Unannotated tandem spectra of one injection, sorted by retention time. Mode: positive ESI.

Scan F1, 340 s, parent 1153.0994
218.116 = 7, 273.095 = 7, 278.111 = 8, 299.866 = 7, 300.131 = 6, 301.170 = 7, 362.091 = 6, 419.173 = 13, 461.401 = 7, 462.179 = 100, 463.183 = 45, 464.186 = 10, 571.834 = 8, 622.196 = 6, 633.324 = 8, 854.754 = 7, 974.788 = 7, 999.318 = 6

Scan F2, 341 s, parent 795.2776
108.017 = 79, 298.324 = 74, 338.086 = 83, 346.159 = 100, 375.143 = 83, 459.132 = 77, 526.015 = 89, 555.285 = 81, 577.110 = 70, 593.684 = 70, 599.213 = 66, 695.160 = 91, 698.533 = 66, 699.969 = 70, 731.775 = 66, 781.979 = 74, 786.460 = 68, 791.099 = 66

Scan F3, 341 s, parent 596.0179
105.071 = 7, 105.952 = 8, 116.071 = 8, 133.101 = 12, 134.094 = 7, 233.030 = 7, 241.022 = 16, 249.053 = 8, 270.902 = 10, 272.129 = 8, 283.072 = 22, 337.691 = 7, 338.072 = 100, 339.073 = 12, 462.167 = 19, 462.209 = 13, 502.173 = 28, 503.238 = 8

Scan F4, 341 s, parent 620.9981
160.032 = 53, 235.141 = 51, 279.074 = 45, 283.132 = 48, 312.996 = 46, 319.256 = 47, 328.800 = 52, 360.033 = 100, 360.057 = 73, 361.051 = 46, 361.080 = 49, 393.224 = 48, 395.198 = 52, 428.697 = 45, 464.329 = 52, 482.267 = 46, 544.075 = 46, 563.389 = 45

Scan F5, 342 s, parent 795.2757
147.114 = 98, 239.926 = 72, 271.149 = 84, 361.058 = 78, 390.777 = 94, 405.178 = 68, 528.136 = 88, 534.371 = 100, 560.008 = 98, 599.738 = 82, 616.988 = 86, 621.183 = 88, 625.271 = 76, 630.114 = 84, 635.030 = 88, 766.700 = 84, 776.807 = 78, 793.555 = 76

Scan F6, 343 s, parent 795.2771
116.963 = 79, 156.089 = 71, 177.129 = 69, 241.106 = 71, 298.978 = 65, 341.153 = 85, 366.933 = 73, 383.911 = 100, 400.843 = 71, 433.206 = 65, 447.308 = 75, 451.100 = 67, 456.060 = 77, 485.074 = 75, 486.970 = 85, 641.819 = 98, 650.369 = 67, 786.128 = 71

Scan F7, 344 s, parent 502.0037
180.042 = 34, 183.069 = 31, 233.076 = 25, 235.092 = 27, 238.117 = 29, 238.944 = 25, 241.017 = 100, 272.149 = 30, 279.094 = 29, 287.152 = 29, 292.982 = 27, 300.135 = 51, 351.807 = 34, 355.103 = 24, 367.249 = 36, 423.287 = 29, 437.192 = 25, 500.278 = 29

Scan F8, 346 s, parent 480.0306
105.073 = 35, 133.101 = 33, 137.175 = 30, 146.024 = 31, 168.057 = 29, 204.053 = 31, 208.085 = 41, 218.095 = 100, 234.068 = 40, 236.070 = 38, 248.146 = 35, 260.139 = 30, 272.142 = 41, 273.095 = 36, 331.136 = 41, 419.171 = 34, 420.193 = 46, 477.223 = 31

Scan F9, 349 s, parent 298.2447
96.918 = 60, 107.045 = 51, 125.080 = 34, 137.107 = 61, 158.185 = 100, 160.194 = 39, 186.228 = 61, 187.228 = 59, 207.078 = 47, 214.921 = 40, 220.105 = 28, 221.104 = 35, 221.211 = 40, 269.990 = 54, 283.022 = 41, 287.989 = 30, 296.080 = 33

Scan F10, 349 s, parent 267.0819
98.984 = 100, 99.005 = 23, 116.993 = 16, 133.000 = 14, 136.014 = 22, 143.077 = 17, 175.976 = 15, 187.883 = 15, 198.932 = 13, 199.980 = 15, 210.134 = 15, 238.135 = 13

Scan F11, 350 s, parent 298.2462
105.071 = 39, 114.131 = 46, 114.923 = 52, 128.140 = 34, 131.081 = 40, 140.916 = 38, 156.169 = 45, 158.186 = 47, 184.205 = 53, 185.133 = 33, 186.211 = 79, 187.136 = 42, 187.228 = 100, 197.136 = 37, 200.921 = 35, 205.076 = 33, 210.250 = 42, 223.785 = 64

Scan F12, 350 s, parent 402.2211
98.060 = 5, 112.080 = 6, 125.094 = 7, 127.108 = 5, 139.067 = 7, 177.108 = 5, 213.052 = 6, 225.850 = 5, 249.051 = 7, 262.198 = 8, 282.353 = 9, 283.262 = 100, 284.265 = 48, 285.279 = 16, 286.987 = 5, 296.285 = 6, 332.209 = 5, 344.189 = 6

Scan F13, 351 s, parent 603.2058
98.921 = 31, 133.984 = 37, 176.019 = 32, 242.095 = 59, 243.094 = 56, 244.091 = 34, 255.232 = 36, 269.107 = 29, 285.143 = 100, 286.141 = 32, 303.147 = 39, 313.134 = 31, 331.135 = 30, 337.095 = 40, 338.090 = 35, 351.117 = 30, 529.358 = 38, 560.370 = 33

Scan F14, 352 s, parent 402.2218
100.042 = 11, 109.101 = 8, 119.021 = 9, 141.034 = 7, 160.925 = 8, 197.052 = 10, 201.051 = 7, 210.908 = 6, 212.100 = 8, 239.128 = 6, 245.155 = 8, 282.720 = 8, 282.921 = 6, 283.260 = 100, 284.265 = 35, 284.298 = 5, 377.151 = 8, 399.305 = 7

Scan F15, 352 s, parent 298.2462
144.035 = 27, 151.900 = 93, 155.061 = 69, 156.179 = 85, 158.193 = 84, 185.861 = 85, 186.221 = 100, 208.955 = 71, 211.246 = 33, 224.029 = 73, 238.104 = 22, 242.907 = 98, 244.828 = 42, 253.128 = 18, 263.010 = 22, 282.068 = 22, 296.700 = 45

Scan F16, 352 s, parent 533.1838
166.042 = 100, 184.891 = 52, 211.072 = 52, 221.083 = 76, 224.050 = 56, 269.202 = 54, 280.156 = 69, 302.141 = 63, 323.914 = 59, 329.078 = 72, 352.935 = 91, 359.158 = 76, 371.176 = 61, 379.966 = 80, 397.803 = 59, 475.125 = 61, 500.287 = 61, 531.025 = 59

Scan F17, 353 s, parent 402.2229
105.071 = 16, 117.015 = 15, 132.101 = 19, 134.999 = 14, 144.860 = 14, 175.889 = 19, 179.033 = 15, 267.135 = 28, 282.305 = 19, 283.263 = 100, 284.263 = 46, 285.272 = 16, 289.053 = 12, 319.064 = 13, 323.212 = 19, 323.237 = 17, 343.173 = 14, 380.843 = 17

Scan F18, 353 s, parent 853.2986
226.945 = 69, 240.910 = 88, 339.148 = 73, 357.131 = 67, 377.143 = 69, 436.928 = 100, 496.155 = 71, 557.311 = 86, 563.133 = 69, 619.070 = 67, 635.881 = 80, 636.925 = 94, 653.996 = 69, 721.345 = 80, 726.132 = 82, 817.031 = 82, 849.490 = 100, 850.099 = 90

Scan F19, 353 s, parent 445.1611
97.100 = 76, 135.048 = 73, 193.935 = 76, 202.105 = 71, 243.136 = 78, 251.007 = 92, 255.003 = 55, 258.060 = 67, 264.102 = 26, 313.137 = 67, 325.327 = 100, 333.149 = 65, 358.147 = 51, 365.153 = 76, 383.087 = 86, 401.164 = 37, 402.194 = 47, 405.277 = 92

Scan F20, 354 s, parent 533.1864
113.025 = 68, 174.106 = 86, 188.066 = 77, 193.927 = 82, 212.950 = 68, 237.923 = 48, 263.142 = 68, 318.154 = 46, 338.939 = 59, 339.151 = 70, 357.150 = 52, 360.853 = 100, 432.223 = 55, 462.768 = 68, 475.351 = 73, 477.249 = 71, 517.350 = 71, 531.245 = 62

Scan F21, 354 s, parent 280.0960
103.140 = 7, 109.064 = 7, 109.099 = 22, 119.089 = 8, 134.071 = 6, 136.112 = 9, 137.113 = 8, 150.092 = 72, 151.094 = 19, 152.105 = 13, 153.077 = 5, 164.105 = 8, 169.052 = 9, 194.081 = 26, 195.087 = 23, 224.127 = 100, 225.131 = 17, 250.145 = 7

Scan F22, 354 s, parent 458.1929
97.870 = 19, 102.059 = 28, 133.069 = 20, 158.125 = 27, 162.094 = 21, 174.075 = 19, 175.080 = 17, 230.108 = 26, 230.139 = 100, 231.148 = 20, 240.886 = 15, 260.852 = 21, 286.192 = 21, 288.803 = 16, 342.261 = 72, 343.250 = 16, 371.153 = 20, 391.143 = 24

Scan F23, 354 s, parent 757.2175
214.114 = 80, 226.952 = 69, 287.891 = 96, 289.158 = 71, 371.164 = 82, 391.194 = 73, 398.908 = 71, 400.886 = 69, 403.081 = 100, 414.837 = 65, 419.211 = 71, 435.216 = 69, 473.786 = 78, 512.920 = 87, 529.843 = 85, 555.101 = 73, 653.839 = 69, 713.005 = 67

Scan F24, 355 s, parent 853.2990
106.956 = 79, 158.967 = 66, 243.941 = 55, 371.161 = 94, 376.243 = 68, 381.244 = 75, 385.253 = 62, 450.956 = 62, 466.897 = 62, 516.505 = 72, 542.753 = 62, 581.796 = 62, 650.743 = 64, 654.567 = 57, 656.753 = 70, 689.703 = 100, 757.113 = 60, 788.924 = 75

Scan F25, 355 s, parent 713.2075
107.969 = 44, 109.868 = 48, 111.041 = 42, 287.138 = 52, 297.190 = 40, 301.194 = 56, 336.931 = 61, 364.971 = 46, 371.165 = 100, 375.244 = 49, 376.232 = 55, 391.218 = 39, 434.287 = 42, 456.135 = 49, 458.762 = 43, 464.239 = 40, 589.106 = 49, 665.484 = 50

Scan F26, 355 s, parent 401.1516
124.998 = 26, 135.080 = 35, 167.052 = 29, 185.119 = 34, 191.168 = 26, 211.093 = 26, 216.078 = 23, 220.120 = 40, 254.218 = 36, 255.130 = 25, 267.152 = 23, 270.919 = 18, 283.268 = 100, 284.274 = 31, 284.722 = 16, 296.203 = 24, 301.167 = 26, 311.207 = 26

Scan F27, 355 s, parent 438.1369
98.917 = 43, 121.066 = 100, 149.066 = 48, 150.066 = 60, 173.081 = 52, 188.063 = 43, 203.068 = 45, 205.192 = 55, 229.092 = 46, 245.080 = 61, 264.996 = 49, 273.065 = 52, 352.121 = 38, 353.133 = 45, 372.170 = 45, 384.140 = 48, 409.024 = 43, 433.180 = 60

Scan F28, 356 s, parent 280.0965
109.104 = 10, 110.097 = 7, 117.082 = 6, 136.112 = 7, 137.095 = 7, 149.017 = 5, 150.091 = 53, 151.097 = 9, 152.105 = 7, 155.126 = 5, 163.972 = 6, 165.091 = 8, 194.081 = 25, 195.088 = 22, 196.092 = 5, 224.128 = 100, 225.134 = 20, 250.143 = 8

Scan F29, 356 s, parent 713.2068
268.311 = 83, 270.120 = 85, 319.015 = 66, 336.945 = 79, 371.165 = 98, 387.201 = 72, 388.761 = 70, 405.162 = 75, 407.191 = 68, 409.199 = 100, 434.295 = 79, 469.162 = 74, 496.772 = 66, 507.279 = 85, 579.116 = 79, 596.423 = 79, 637.947 = 75, 711.433 = 75

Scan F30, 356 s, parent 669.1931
106.075 = 92, 127.045 = 67, 143.046 = 78, 149.830 = 92, 183.107 = 84, 199.089 = 81, 203.905 = 94, 243.121 = 63, 274.132 = 87, 290.182 = 73, 331.163 = 100, 346.956 = 65, 354.931 = 65, 371.162 = 70, 372.186 = 84, 402.091 = 67, 423.150 = 67, 526.491 = 75

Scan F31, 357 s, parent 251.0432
96.085 = 28, 98.976 = 21, 101.034 = 14, 105.069 = 72, 107.049 = 22, 118.919 = 17, 132.991 = 26, 133.063 = 100, 133.837 = 19, 134.065 = 20, 138.083 = 28, 150.139 = 11, 207.081 = 30, 233.113 = 18

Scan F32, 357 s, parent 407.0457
129.016 = 56, 133.064 = 69, 162.124 = 34, 178.073 = 44, 190.119 = 62, 206.117 = 54, 207.035 = 59, 208.085 = 63, 208.128 = 46, 225.043 = 70, 227.792 = 38, 239.125 = 51, 278.131 = 56, 296.149 = 100, 296.176 = 32, 363.148 = 49, 378.970 = 48, 405.166 = 38

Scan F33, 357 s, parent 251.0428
105.072 = 35, 126.955 = 21, 133.065 = 100, 133.083 = 20, 167.796 = 19, 167.912 = 17, 173.949 = 23, 181.077 = 20, 191.887 = 21, 193.136 = 6, 210.079 = 10, 249.223 = 20

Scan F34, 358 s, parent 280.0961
98.972 = 83, 108.083 = 94, 129.072 = 87, 142.076 = 58, 149.022 = 83, 150.093 = 40, 152.099 = 100, 195.088 = 64, 195.984 = 92, 224.124 = 98, 230.102 = 58, 236.878 = 40, 263.112 = 9

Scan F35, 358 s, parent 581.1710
126.067 = 46, 127.042 = 85, 142.064 = 99, 143.062 = 48, 155.066 = 48, 171.062 = 47, 201.076 = 50, 230.114 = 49, 243.119 = 100, 257.150 = 52, 259.116 = 62, 298.094 = 65, 420.189 = 53, 460.426 = 54, 471.995 = 59, 489.916 = 58, 509.288 = 61, 510.277 = 50

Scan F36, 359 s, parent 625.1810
142.050 = 47, 156.953 = 49, 158.082 = 45, 164.094 = 57, 191.144 = 42, 203.048 = 44, 239.858 = 38, 357.153 = 81, 362.178 = 42, 371.230 = 39, 374.974 = 47, 376.237 = 55, 402.159 = 45, 407.192 = 48, 407.951 = 55, 609.334 = 45, 621.411 = 52, 622.412 = 100

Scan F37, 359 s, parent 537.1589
119.082 = 66, 127.042 = 100, 156.077 = 66, 157.802 = 66, 171.061 = 66, 178.970 = 71, 180.119 = 92, 188.074 = 97, 211.116 = 68, 290.168 = 76, 303.142 = 69, 314.880 = 69, 352.001 = 69, 356.181 = 75, 365.123 = 95, 385.386 = 73, 425.180 = 78, 503.275 = 81

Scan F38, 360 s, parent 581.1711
111.035 = 86, 131.010 = 67, 167.029 = 67, 171.055 = 72, 215.082 = 68, 269.101 = 86, 303.139 = 63, 309.093 = 86, 335.143 = 58, 337.113 = 84, 363.934 = 61, 381.181 = 100, 405.161 = 74, 406.882 = 61, 417.232 = 74, 444.970 = 72, 510.102 = 63, 524.273 = 79

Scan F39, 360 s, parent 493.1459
107.988 = 51, 136.116 = 47, 149.097 = 100, 184.094 = 48, 194.160 = 46, 195.099 = 60, 234.138 = 54, 265.025 = 55, 297.884 = 45, 319.982 = 48, 378.892 = 51, 384.160 = 63, 404.128 = 52, 419.167 = 95, 421.189 = 69, 450.297 = 54, 460.956 = 67, 491.300 = 62

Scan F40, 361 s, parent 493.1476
111.042 = 65, 112.048 = 55, 144.078 = 56, 160.000 = 63, 178.121 = 55, 250.182 = 66, 261.006 = 55, 276.159 = 63, 283.001 = 54, 297.008 = 63, 302.020 = 55, 340.182 = 57, 345.241 = 59, 361.750 = 74, 367.139 = 100, 385.165 = 69, 420.172 = 59, 426.828 = 64

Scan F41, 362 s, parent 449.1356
134.974 = 42, 144.076 = 38, 155.069 = 42, 175.045 = 44, 183.126 = 44, 209.139 = 43, 267.148 = 47, 273.003 = 42, 277.013 = 42, 327.178 = 42, 336.147 = 100, 388.153 = 44, 401.175 = 64, 405.156 = 81, 407.833 = 43, 419.160 = 53, 423.180 = 44, 427.223 = 46

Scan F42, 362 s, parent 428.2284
131.088 = 40, 136.107 = 33, 148.083 = 29, 164.117 = 48, 181.125 = 35, 190.116 = 40, 236.119 = 29, 247.238 = 43, 280.169 = 40, 289.182 = 38, 309.277 = 100, 310.272 = 37, 310.298 = 31, 367.191 = 28, 369.112 = 24, 371.150 = 40, 372.150 = 25, 426.257 = 31

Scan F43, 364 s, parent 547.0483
120.046 = 5, 231.123 = 5, 235.996 = 5, 243.090 = 7, 266.196 = 5, 285.134 = 12, 286.140 = 8, 303.145 = 13, 304.156 = 5, 386.883 = 6, 390.133 = 5, 416.130 = 7, 417.126 = 5, 422.129 = 5, 432.167 = 100, 433.170 = 30, 434.175 = 7, 434.415 = 5

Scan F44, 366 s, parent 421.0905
146.981 = 100, 149.017 = 27, 152.072 = 29, 158.959 = 26, 164.980 = 32, 181.079 = 40, 185.089 = 45, 186.000 = 48, 221.054 = 72, 222.055 = 37, 244.258 = 26, 247.075 = 28, 252.979 = 29, 273.013 = 34, 280.882 = 27, 285.262 = 32, 321.142 = 40, 419.182 = 59

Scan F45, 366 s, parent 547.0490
242.080 = 5, 243.091 = 18, 244.091 = 4, 285.134 = 17, 286.139 = 5, 303.148 = 11, 304.147 = 4, 304.155 = 6, 416.143 = 4, 417.137 = 5, 432.167 = 100, 433.168 = 32, 434.176 = 3

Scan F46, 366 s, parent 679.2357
133.094 = 52, 229.128 = 55, 281.039 = 71, 283.155 = 55, 292.127 = 56, 301.177 = 48, 303.177 = 62, 304.801 = 52, 337.204 = 53, 346.251 = 56, 351.333 = 56, 358.136 = 55, 361.050 = 56, 365.150 = 61, 371.161 = 100, 389.024 = 52, 533.119 = 52, 641.001 = 59

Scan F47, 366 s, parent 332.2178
112.954 = 42, 140.826 = 5, 185.048 = 40, 188.036 = 46, 236.957 = 43, 240.268 = 100, 242.272 = 44, 276.123 = 5, 313.282 = 36, 315.130 = 54

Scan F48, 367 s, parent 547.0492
169.160 = 13, 203.068 = 12, 242.076 = 12, 243.085 = 13, 244.097 = 12, 267.171 = 13, 285.925 = 12, 286.137 = 12, 303.151 = 29, 314.664 = 12, 371.172 = 14, 401.651 = 13, 416.137 = 16, 417.128 = 12, 432.174 = 100, 432.220 = 14, 432.439 = 13, 433.167 = 37

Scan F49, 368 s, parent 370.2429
100.110 = 100, 142.159 = 93, 143.158 = 14, 147.118 = 12, 147.841 = 14, 148.112 = 15, 161.132 = 15, 170.995 = 15, 185.024 = 14, 189.110 = 14, 194.901 = 15, 202.167 = 12, 237.111 = 20, 283.266 = 15, 284.268 = 19, 309.244 = 15, 324.315 = 17, 355.235 = 15

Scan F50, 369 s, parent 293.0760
105.069 = 53, 116.065 = 29, 129.068 = 100, 131.091 = 46, 139.072 = 33, 142.081 = 30, 143.081 = 35, 148.122 = 35, 153.028 = 30, 157.088 = 41, 163.043 = 36, 181.047 = 37, 191.109 = 29, 195.093 = 37, 199.120 = 28, 209.106 = 39, 219.096 = 36, 234.958 = 40

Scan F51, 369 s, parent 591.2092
128.954 = 82, 163.111 = 93, 180.068 = 78, 187.022 = 78, 193.050 = 73, 236.152 = 96, 243.106 = 67, 277.215 = 100, 304.988 = 93, 311.916 = 67, 357.150 = 89, 365.137 = 96, 371.149 = 89, 395.228 = 73, 437.174 = 91, 442.484 = 98, 545.395 = 80, 552.151 = 82

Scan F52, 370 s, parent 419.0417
100.038 = 100, 124.057 = 53, 127.002 = 89, 146.978 = 47, 161.097 = 51, 163.027 = 77, 166.012 = 68, 263.117 = 83, 266.989 = 89, 276.990 = 72, 283.232 = 89, 300.269 = 68, 308.149 = 94, 309.054 = 85, 313.105 = 89, 321.144 = 53, 376.139 = 64, 401.141 = 70

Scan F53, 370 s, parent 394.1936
122.072 = 57, 124.063 = 11, 149.022 = 67, 163.111 = 59, 184.981 = 85, 246.022 = 100, 254.742 = 35, 305.110 = 63, 330.101 = 65, 339.977 = 76

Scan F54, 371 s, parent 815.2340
134.999 = 72, 205.985 = 83, 227.120 = 68, 283.092 = 68, 312.922 = 79, 336.295 = 74, 339.760 = 68, 371.126 = 85, 371.156 = 75, 372.163 = 100, 391.788 = 81, 442.127 = 68, 463.218 = 74, 510.510 = 79, 524.893 = 68, 569.119 = 87, 612.231 = 68, 791.379 = 81

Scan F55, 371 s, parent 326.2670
97.074 = 41, 98.000 = 28, 111.047 = 32, 123.955 = 29, 139.020 = 37, 154.967 = 27, 175.783 = 37, 184.204 = 29, 186.219 = 100, 207.147 = 45, 212.872 = 36, 215.061 = 45, 225.951 = 39, 242.916 = 30, 270.712 = 30, 276.751 = 30, 277.815 = 53, 322.793 = 45

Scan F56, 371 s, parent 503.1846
147.063 = 63, 148.160 = 67, 161.013 = 67, 183.088 = 73, 186.119 = 61, 219.111 = 80, 240.963 = 66, 250.053 = 73, 279.087 = 67, 290.982 = 64, 309.016 = 72, 317.161 = 67, 357.135 = 64, 359.240 = 64, 401.180 = 64, 419.171 = 100, 425.152 = 67, 460.173 = 89

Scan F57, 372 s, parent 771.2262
111.043 = 76, 158.966 = 67, 167.077 = 70, 220.933 = 70, 225.102 = 60, 246.100 = 66, 359.184 = 67, 371.155 = 100, 482.209 = 64, 514.520 = 61, 583.736 = 77, 684.433 = 60, 688.077 = 59, 691.349 = 61, 716.419 = 80, 731.322 = 60, 769.605 = 79, 771.215 = 79

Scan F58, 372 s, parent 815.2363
214.122 = 92, 298.836 = 61, 306.129 = 64, 306.993 = 80, 317.136 = 68, 347.114 = 76, 371.153 = 100, 395.235 = 71, 406.183 = 69, 506.184 = 75, 546.151 = 80, 554.036 = 80, 590.062 = 68, 692.511 = 66, 731.327 = 75, 779.998 = 68, 813.195 = 73, 813.632 = 61

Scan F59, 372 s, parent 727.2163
171.060 = 69, 210.122 = 69, 214.119 = 81, 259.125 = 73, 288.143 = 74, 299.083 = 69, 301.190 = 68, 371.156 = 66, 394.321 = 71, 411.862 = 66, 419.218 = 77, 479.259 = 68, 509.198 = 69, 586.861 = 100, 633.088 = 64, 641.320 = 66, 642.356 = 87, 667.018 = 69

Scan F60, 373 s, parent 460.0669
173.131 = 8, 211.154 = 8, 259.087 = 16, 272.092 = 13, 273.101 = 8, 287.078 = 40, 288.087 = 15, 288.126 = 12, 300.088 = 8, 301.101 = 12, 302.103 = 100, 303.105 = 45, 318.099 = 16, 333.124 = 55, 334.125 = 16, 351.136 = 30, 360.131 = 15, 379.124 = 11

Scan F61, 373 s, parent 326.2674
108.993 = 13, 123.167 = 19, 137.066 = 23, 155.027 = 18, 171.003 = 24, 183.196 = 27, 186.220 = 100, 187.226 = 19, 201.927 = 18, 242.734 = 27, 266.125 = 17, 278.071 = 22, 278.161 = 14, 284.185 = 17, 297.362 = 10

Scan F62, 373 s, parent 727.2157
124.088 = 39, 128.961 = 46, 143.127 = 40, 200.101 = 38, 208.113 = 38, 222.943 = 35, 227.125 = 41, 243.129 = 41, 271.145 = 40, 274.136 = 37, 276.107 = 38, 287.139 = 53, 375.202 = 38, 394.326 = 37, 399.194 = 41, 641.345 = 100, 642.348 = 37, 643.346 = 40

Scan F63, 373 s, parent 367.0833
105.073 = 56, 114.060 = 56, 135.087 = 56, 140.005 = 27, 142.160 = 48, 148.120 = 34, 153.058 = 100, 154.062 = 32, 177.132 = 55, 196.098 = 31, 197.128 = 43, 240.216 = 5, 311.091 = 33, 324.329 = 74, 335.285 = 37, 345.197 = 39

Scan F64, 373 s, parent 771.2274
127.029 = 94, 132.988 = 100, 150.975 = 98, 206.028 = 92, 288.158 = 90, 292.223 = 94, 321.155 = 76, 335.125 = 86, 365.180 = 86, 371.163 = 82, 420.185 = 76, 644.322 = 90, 647.058 = 84, 665.355 = 76, 673.151 = 80, 686.375 = 80, 687.640 = 86, 746.347 = 78

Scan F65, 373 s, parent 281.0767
103.059 = 52, 107.049 = 7, 114.959 = 53, 121.026 = 35, 123.119 = 41, 140.034 = 28, 149.031 = 52, 168.029 = 100, 168.139 = 15, 177.021 = 37, 183.819 = 37, 218.855 = 31, 238.145 = 39, 256.888 = 29

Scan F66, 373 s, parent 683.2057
155.065 = 56, 170.094 = 51, 183.102 = 63, 214.117 = 56, 221.904 = 54, 272.159 = 58, 291.003 = 53, 311.186 = 61, 347.158 = 61, 353.032 = 49, 419.213 = 100, 436.241 = 54, 440.857 = 52, 512.046 = 52, 558.313 = 51, 613.099 = 63, 625.386 = 73, 659.076 = 52

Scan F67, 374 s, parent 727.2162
96.918 = 50, 105.114 = 45, 199.094 = 69, 213.110 = 53, 228.987 = 50, 280.126 = 54, 287.149 = 46, 335.121 = 47, 347.168 = 45, 371.163 = 100, 372.070 = 55, 374.258 = 45, 377.078 = 52, 391.183 = 56, 435.225 = 50, 439.145 = 49, 641.352 = 94, 702.248 = 50

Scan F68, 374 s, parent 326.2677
121.001 = 25, 121.117 = 8, 133.060 = 28, 169.899 = 37, 186.224 = 100, 187.221 = 23, 224.766 = 15, 244.081 = 28, 268.269 = 23, 323.179 = 3

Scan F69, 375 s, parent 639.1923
141.048 = 37, 169.085 = 33, 223.006 = 32, 248.247 = 39, 272.145 = 33, 283.281 = 40, 287.147 = 32, 347.164 = 35, 361.190 = 44, 391.198 = 36, 443.800 = 35, 449.284 = 39, 459.278 = 31, 513.260 = 53, 553.296 = 100, 554.300 = 54, 554.412 = 31, 568.375 = 41

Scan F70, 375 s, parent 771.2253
180.812 = 73, 199.086 = 59, 226.958 = 73, 244.884 = 52, 301.141 = 100, 318.873 = 57, 387.088 = 65, 387.149 = 60, 401.058 = 59, 419.172 = 60, 421.222 = 52, 430.914 = 64, 442.308 = 76, 444.878 = 52, 461.281 = 63, 493.372 = 52, 587.726 = 52, 685.383 = 80

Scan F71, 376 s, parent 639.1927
112.044 = 63, 153.052 = 52, 199.095 = 100, 215.078 = 64, 259.023 = 53, 270.985 = 54, 287.141 = 80, 297.239 = 74, 318.031 = 68, 347.166 = 72, 361.189 = 100, 363.245 = 63, 365.189 = 80, 376.240 = 57, 421.251 = 56, 490.515 = 61, 551.842 = 60, 553.297 = 95

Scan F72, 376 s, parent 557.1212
143.878 = 10, 213.904 = 15, 245.081 = 10, 273.237 = 11, 277.212 = 13, 279.045 = 10, 279.156 = 69, 279.198 = 11, 280.165 = 28, 281.170 = 11, 281.838 = 14, 283.219 = 27, 285.135 = 10, 292.910 = 10, 300.908 = 14, 301.139 = 100, 302.142 = 40, 302.976 = 12

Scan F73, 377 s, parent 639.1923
111.039 = 36, 121.010 = 32, 125.058 = 32, 127.037 = 30, 135.048 = 32, 170.096 = 30, 215.086 = 48, 287.150 = 54, 301.135 = 79, 303.159 = 33, 331.733 = 35, 356.285 = 30, 361.186 = 32, 365.185 = 67, 375.203 = 42, 553.295 = 100, 567.314 = 43, 587.821 = 37

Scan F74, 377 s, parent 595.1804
107.092 = 40, 112.044 = 60, 121.029 = 43, 126.071 = 38, 155.061 = 43, 199.097 = 57, 215.080 = 40, 243.124 = 100, 259.100 = 38, 287.146 = 42, 301.140 = 55, 331.170 = 73, 422.734 = 40, 509.267 = 93, 510.271 = 62, 510.528 = 45, 528.259 = 39, 592.322 = 46

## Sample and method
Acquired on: maXis
Preparation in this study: Compounds diluted from 10 mM DMSO stock to 10 µM in methanol; Kinetex C18 column, 7 min water-acetonitrile gradient with 0.1% formic acid; maXis qTOF, positive ESI, data-dependent MS/MS.
This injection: run type: standard; method: Bruker maXis qTOF, positive ESI, C18 reversed phase LC-MS/MS; material: natural product library compound MLS001158244
Dataset: NIH Natural Products Library
MassIVE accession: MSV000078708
